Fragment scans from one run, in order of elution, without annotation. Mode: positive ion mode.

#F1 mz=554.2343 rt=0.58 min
mz,intensity
166.0863,8
178.0864,4
264.1229,13
292.1177,29
310.1280,100
311.1312,18
328.1387,18

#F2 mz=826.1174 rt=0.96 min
mz,intensity
188.0704,26
205.0975,15
622.0292,100
623.0310,15

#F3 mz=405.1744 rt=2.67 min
mz,intensity
84.0824,4
86.0977,6
120.0810,5
130.0497,15
231.0682,5
294.1385,8
377.1455,4
405.1766,100

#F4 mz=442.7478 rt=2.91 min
mz,intensity
183.1501,53
279.1948,12
292.2025,100
292.7041,39
306.2168,14
328.1945,89
328.6970,30
385.7274,18
434.2336,18
442.7489,53

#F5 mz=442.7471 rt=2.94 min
mz,intensity
183.1506,47
197.1468,14
257.1885,23
292.2025,94
292.7044,41
328.1939,100
328.6974,37
385.7277,23
386.2258,15
442.7474,61

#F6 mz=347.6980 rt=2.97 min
mz,intensity
70.0664,12
110.0721,86
111.0739,14
129.1029,17
164.1175,71
203.1016,32
209.1400,100
210.1442,15
237.1333,33
318.1918,17

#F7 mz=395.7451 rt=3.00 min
mz,intensity
70.0664,21
98.0596,13
141.1016,53
147.1117,19
169.0981,64
229.1557,15
244.1664,100
245.1702,14
266.1455,17
337.1866,20

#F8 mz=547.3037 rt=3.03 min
mz,intensity
197.1274,14
203.1030,7
225.1217,5
270.1877,6
313.7031,12
339.1655,6
432.2608,6
503.7881,13
504.2848,5
547.3035,100

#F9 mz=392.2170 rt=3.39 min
mz,intensity
70.0658,12
86.0986,4
120.0835,6
129.1019,6
136.0746,53
137.0782,8
147.0421,5
183.1497,5
229.1545,100
230.1575,8

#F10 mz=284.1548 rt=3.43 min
mz,intensity
147.1242,47
173.1022,25
207.0823,24
219.0794,21
235.0744,42
237.0889,24
247.0755,30
263.0695,100
264.0710,19
265.0857,73

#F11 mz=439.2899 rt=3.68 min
mz,intensity
70.0664,13
86.0971,13
126.0546,13
173.1268,10
183.1470,19
211.1424,21
229.1530,100
230.1553,11
326.2054,81
327.2101,16

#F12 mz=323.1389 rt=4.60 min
mz,intensity
103.0557,21
131.0241,6
131.0495,100
132.0505,21
146.0585,19
149.0127,6
158.0601,39
204.1721,12
222.1867,9
267.2109,13

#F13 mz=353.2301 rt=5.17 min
mz,intensity
269.1072,5
287.1189,5
351.1772,17
353.2302,100

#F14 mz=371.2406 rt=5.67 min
mz,intensity
276.4789,1
297.4890,2
329.1917,10
330.1970,2
371.2402,100

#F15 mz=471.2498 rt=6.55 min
mz,intensity
120.9680,6
195.0019,12
311.2183,5
311.2576,32
351.2521,6
413.2079,14
431.2181,100
432.2232,10
447.1823,12
448.1769,5

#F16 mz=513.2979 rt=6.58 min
mz,intensity
104.1076,29
146.9821,17
311.2586,22
457.2332,100
458.2355,14
476.3128,6
513.2977,5

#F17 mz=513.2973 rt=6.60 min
mz,intensity
104.1074,35
146.9815,20
184.0721,5
311.2575,21
447.1854,4
457.2326,100
458.2340,15
476.3115,4
513.3013,4

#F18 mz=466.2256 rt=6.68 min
mz,intensity
154.0645,13
159.0474,26
176.0736,22
200.0736,98
235.0966,15
271.1316,37
289.1429,100
290.1451,19
345.2015,15
410.1628,25

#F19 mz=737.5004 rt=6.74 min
mz,intensity
393.1400,2
393.1661,5
643.9986,4
737.5020,100

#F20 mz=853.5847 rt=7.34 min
mz,intensity
117.0889,1
853.5856,100

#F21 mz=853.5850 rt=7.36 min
mz,intensity
853.4399,1
853.5861,100

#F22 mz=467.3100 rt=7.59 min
mz,intensity
313.2065,4
464.3020,5
464.8086,4
467.3095,100

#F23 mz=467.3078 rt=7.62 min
mz,intensity
339.2175,5
447.2978,3
464.2981,4
464.8015,4
467.3076,100

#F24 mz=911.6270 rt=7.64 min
mz,intensity
546.3570,1
911.6279,100

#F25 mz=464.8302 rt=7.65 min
mz,intensity
339.2233,31
447.2932,37
463.3003,100

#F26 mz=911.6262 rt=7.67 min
mz,intensity
911.6263,100

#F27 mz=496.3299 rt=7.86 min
mz,intensity
175.1348,2
389.2597,4
493.3180,3
496.3315,100

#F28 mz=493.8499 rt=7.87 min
mz,intensity
389.2499,100
447.2963,51

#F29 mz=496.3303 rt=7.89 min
mz,intensity
313.1965,2
331.2098,2
493.3279,2
493.8244,3
496.3297,100

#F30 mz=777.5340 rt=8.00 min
mz,intensity
425.2176,1
777.5352,100

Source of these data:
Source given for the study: food fermentation metagenome
MS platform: maXis
Study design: Untargeted metabolomics survey of fermented liquids, beverages and infant formulas from the Global FoodOmics project, extracted with ethanol. The runs cover many different food types with no treatment design; blanks and standard mixes are included.
Preparation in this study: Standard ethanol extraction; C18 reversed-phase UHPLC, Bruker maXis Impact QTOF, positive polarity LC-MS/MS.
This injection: extract: ethanol; food category: Yeast; material: Belgian Abbey Yeast; method: C18 RP-UHPLC, positive polarity, maXis Impact
Data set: GFOP - Food - Plate18 fermentedLQ
Repository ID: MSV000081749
